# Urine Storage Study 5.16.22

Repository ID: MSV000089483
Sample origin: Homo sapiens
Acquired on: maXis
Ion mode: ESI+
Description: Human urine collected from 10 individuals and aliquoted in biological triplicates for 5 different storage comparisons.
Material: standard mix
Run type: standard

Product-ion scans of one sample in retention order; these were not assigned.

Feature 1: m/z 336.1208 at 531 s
>15% at m/z 336.1193.
<15% at m/z 308.0896,156.1362,95.0851,83.0865.

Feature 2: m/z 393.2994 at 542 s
>15% at m/z 149.0245.
<15% at m/z 393.3003,167.0322,150.0261.

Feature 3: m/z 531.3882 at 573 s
>15% at m/z 531.3885.
<15% at m/z 529.4268,529.3718,325.1617,237.1122,137.0975,123.0415,121.0640.

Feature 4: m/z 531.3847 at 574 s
>15% at m/z 531.3870.
<15% at m/z 529.3738,529.2950,329.1562,255.1154,237.1076,195.1085,123.0445.

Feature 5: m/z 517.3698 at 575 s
>15% at m/z 517.3732,515.4397.
<15% at m/z 515.4001,515.3609,333.2862.

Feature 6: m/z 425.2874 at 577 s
>15% at m/z 425.2880.
<15% at m/z 423.2283,324.3374,295.1528,293.1397,207.1018,123.0379.

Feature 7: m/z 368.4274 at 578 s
>15% at m/z 368.4255.
<15% at m/z 324.3321,311.1429,293.1336,284.2939,237.1232,183.0609,181.0837,181.0468,133.0916,123.0405,69.0708.

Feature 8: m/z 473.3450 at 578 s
>15% at m/z 473.3454.
<15% at m/z 471.3308,121.0673.

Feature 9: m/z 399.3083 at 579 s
>15% at m/z 399.3087.
<15% at m/z 311.3047,296.2893,211.0927,209.0805,197.0759,165.0879,121.0637.

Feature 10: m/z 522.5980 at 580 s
>15% at m/z 522.5977.
<15% at m/z 520.4078,365.1947,251.1266,191.0669,179.0694,125.1373.

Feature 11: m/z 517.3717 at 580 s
>15% at m/z 517.3706,515.4385.
<15% at m/z 515.3960,515.3596,197.0777,163.1121.

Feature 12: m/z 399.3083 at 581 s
>15% at m/z 399.3094.
<15% at m/z 296.2930,255.1185,237.1095,227.1364,197.0799,183.0624,123.0432,121.0652,89.0582.

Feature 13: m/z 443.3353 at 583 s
>15% at m/z 443.3343.
<15% at m/z 441.3546,237.1074,223.0951,183.0665,123.0419,121.0660.

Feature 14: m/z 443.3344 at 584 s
>15% at m/z 443.3334.
<15% at m/z 295.1445,197.0787,165.0908,123.0421.

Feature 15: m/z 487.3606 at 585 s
>15% at m/z 487.3621.
<15% at m/z 485.3308,139.0726,120.0566.

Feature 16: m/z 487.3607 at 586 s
>15% at m/z 487.3607.
<15% at m/z 485.3745,485.3360,485.2808,255.1151,209.0791.

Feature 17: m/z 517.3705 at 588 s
>15% at m/z 517.3735.
<15% at m/z 515.4464,515.3906,515.3552,237.1076.

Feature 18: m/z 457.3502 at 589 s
>15% at m/z 457.3509.
<15% at m/z 455.3387,347.1739,197.0801,181.0829,137.0928,137.0581,123.0428.

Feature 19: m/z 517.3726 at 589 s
>15% at m/z 517.3712,515.3970.
<15% at m/z 515.3166,193.0857,181.0828,123.0419.

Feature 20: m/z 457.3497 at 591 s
>15% at m/z 457.3507.
<15% at m/z 455.3261,123.0416.

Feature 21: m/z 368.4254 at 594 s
>15% at m/z 368.4272.
<15% at m/z 324.3300,284.2936,237.1123,221.1278,165.0905,123.0408.

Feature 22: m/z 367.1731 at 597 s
>15% at m/z 365.1956,365.1548,324.3274,237.1095,195.0960,123.0409,81.0710.

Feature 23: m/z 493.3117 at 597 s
>15% at m/z 493.3152.
<15% at m/z 491.3423,491.2997,490.3455,270.3188,251.1266,193.0829,167.0711,137.0563,135.0782,123.0419.

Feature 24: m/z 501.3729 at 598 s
>15% at m/z 501.3770.
<15% at m/z 499.3637,499.2674,253.1104,209.0836,181.0848.

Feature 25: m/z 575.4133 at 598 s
>15% at m/z 575.4151.
<15% at m/z 573.4875,573.4171,319.1570,235.0972,197.0802,123.0422.

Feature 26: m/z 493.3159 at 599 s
>15% at m/z 493.3121.
<15% at m/z 491.3022,490.3379,251.1298,209.0746,191.0670,164.0746,151.0357.

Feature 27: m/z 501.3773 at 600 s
>15% at m/z 501.3759.
<15% at m/z 499.3266,255.1245,238.1136,209.1125,197.1135,197.0796,123.0394.

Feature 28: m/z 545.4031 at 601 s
>15% at m/z 545.4031.
<15% at m/z 543.4695,543.3780,295.1529,209.0822.

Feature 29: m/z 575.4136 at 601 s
>15% at m/z 575.4094.
<15% at m/z 573.4039,297.1337,179.1083,123.0404.

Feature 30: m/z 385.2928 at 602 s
>15% at m/z 385.2928.
<15% at m/z 383.2857,383.2007,324.3325,255.1201,181.0829,165.0947,123.0421,121.0635.
